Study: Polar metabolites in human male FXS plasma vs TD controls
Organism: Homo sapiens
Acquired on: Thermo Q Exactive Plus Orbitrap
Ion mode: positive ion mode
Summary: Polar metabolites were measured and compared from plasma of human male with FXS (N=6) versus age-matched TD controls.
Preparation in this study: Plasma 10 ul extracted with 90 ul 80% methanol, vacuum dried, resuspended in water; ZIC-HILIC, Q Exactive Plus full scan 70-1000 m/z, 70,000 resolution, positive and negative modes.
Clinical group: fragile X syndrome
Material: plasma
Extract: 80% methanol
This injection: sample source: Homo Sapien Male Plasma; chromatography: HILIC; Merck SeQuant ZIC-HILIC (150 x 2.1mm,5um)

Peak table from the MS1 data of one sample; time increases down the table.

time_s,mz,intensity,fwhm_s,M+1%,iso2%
229,174.112,6.0e4,13,-,-
229,128.090,5.7e4,63,-,-
229,213.094,4.9e4,30,-,-
229,133.079,4.7e4,12,-,-
229,100.040,4.7e4,10,-,-
230,102.128,4.3e5,278,-,-
230,206.117,1.1e5,45,-,-
230,158.173,6.2e4,29,-,-
230,316.189,5.1e4,13,-,-
232,230.247,3.7e5,29,16,-
232,137.082,1.4e5,78,-,-
232,241.093,6.9e4,16,-,-
232,172.133,6.5e4,55,-,-
232,111.044,5.6e4,42,-,-
232,98.097,4.0e4,16,-,-
233,240.102,4.0e5,20,15,-
233,214.107,5.7e4,46,-,-
233,186.076,4.8e4,14,-,-
233,393.297,4.1e4,14,-,-
235,150.077,2.5e5,55,-,-
235,211.107,1.6e5,129,-,-
235,206.081,1.1e5,14,-,-
235,180.088,1.1e5,85,-,-
235,283.103,6.9e4,24,-,-
235,130.106,5.3e4,9,-,-
235,343.306,4.9e4,32,-,-
235,144.927,4.8e4,13,-,-
235,222.123,4.6e4,24,-,-
236,109.076,1.9e5,142,-,-
236,319.165,1.2e5,23,-,-
236,312.130,1.0e5,22,-,-
236,108.081,6.5e4,46,-,-
236,132.056,5.3e4,50,-,-
236,335.130,5.0e4,22,-,-
238,151.061,4.7e5,22,-,-
238,255.155,9.6e4,111,-,-
238,198.112,5.1e4,22,-,-
238,204.138,4.5e4,14,-,-
239,170.081,1.2e5,66,-,-
239,261.121,8.6e4,108,-,-
